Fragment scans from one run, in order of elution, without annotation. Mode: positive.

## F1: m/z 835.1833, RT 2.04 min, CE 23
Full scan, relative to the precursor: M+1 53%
# big peaks (above 50% of base peak)
92.076 109.906 203.071 215.879 240.250 299.060 357.069 413.356 451.102 734.912

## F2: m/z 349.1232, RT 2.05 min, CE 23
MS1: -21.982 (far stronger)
# big peaks (above 50% of base peak)
349.123
# mid-size peaks (10-50%)
189.050 233.039 289.102
# small peaks (below 10%)
62.982 79.994 208.873 261.317 292.998 307.014

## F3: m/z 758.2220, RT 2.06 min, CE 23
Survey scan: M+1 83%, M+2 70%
# big peaks (above 50% of base peak)
299.062 429.088 503.107
# mid-size peaks (10-50%)
149.045 221.084 239.095 281.051 355.070 359.029 415.037

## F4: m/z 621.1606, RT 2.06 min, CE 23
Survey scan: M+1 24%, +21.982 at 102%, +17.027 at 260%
# big peaks (above 50% of base peak)
193.049 578.137
# mid-size peaks (10-50%)
149.023 194.053 237.076 577.135 621.162
# small peaks (below 10%)
111.989 150.027 238.080

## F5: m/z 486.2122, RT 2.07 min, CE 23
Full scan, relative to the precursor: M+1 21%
# big peaks (above 50% of base peak)
67.995 453.984
# mid-size peaks (10-50%)
94.890 102.127 311.851 313.824 449.449

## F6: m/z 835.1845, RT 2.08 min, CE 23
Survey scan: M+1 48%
# big peaks (above 50% of base peak)
203.085
# mid-size peaks (10-50%)
88.019 126.157 216.161 291.842 356.072 404.318 509.157 634.721 760.403

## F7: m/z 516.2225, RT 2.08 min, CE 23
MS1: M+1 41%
# big peaks (above 50% of base peak)
407.074 484.918
# mid-size peaks (10-50%)
58.156 73.113 102.788 123.756 262.559 359.577 417.538 498.934

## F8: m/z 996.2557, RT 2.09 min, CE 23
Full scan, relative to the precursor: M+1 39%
# big peaks (above 50% of base peak)
193.049 237.076 385.092 429.118 577.132 769.175 961.218
# mid-size peaks (10-50%)
599.116 621.160 813.199

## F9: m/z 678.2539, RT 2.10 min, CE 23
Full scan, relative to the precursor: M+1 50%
# big peaks (above 50% of base peak)
96.053 102.128 106.129 354.957

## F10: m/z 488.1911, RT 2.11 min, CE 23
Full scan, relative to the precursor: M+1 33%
# big peaks (above 50% of base peak)
51.938 116.954 135.989 142.826 188.873 208.230 219.056

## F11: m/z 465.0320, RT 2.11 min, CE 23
# big peaks (above 50% of base peak)
80.948 161.946 349.124

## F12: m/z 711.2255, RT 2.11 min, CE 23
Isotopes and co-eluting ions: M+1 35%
# big peaks (above 50% of base peak)
599.117
# mid-size peaks (10-50%)
85.913 88.882 96.006 118.889 135.027 214.860 364.206 659.471 678.934

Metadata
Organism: Homo sapiens
Mass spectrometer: Thermo Orbitrap Exploris 240
Study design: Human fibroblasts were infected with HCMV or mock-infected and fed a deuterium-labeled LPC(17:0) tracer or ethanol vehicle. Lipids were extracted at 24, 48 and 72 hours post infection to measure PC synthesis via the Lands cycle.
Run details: treatment: mock infection; material: cultured fibroblast cells; time: 48 hours post infection; strain: HFF-hTERT fibroblasts; chromatography: Reversed phase; Phenomenex Kinetex C18 (100 x 2.1mm,2.6um)
Title: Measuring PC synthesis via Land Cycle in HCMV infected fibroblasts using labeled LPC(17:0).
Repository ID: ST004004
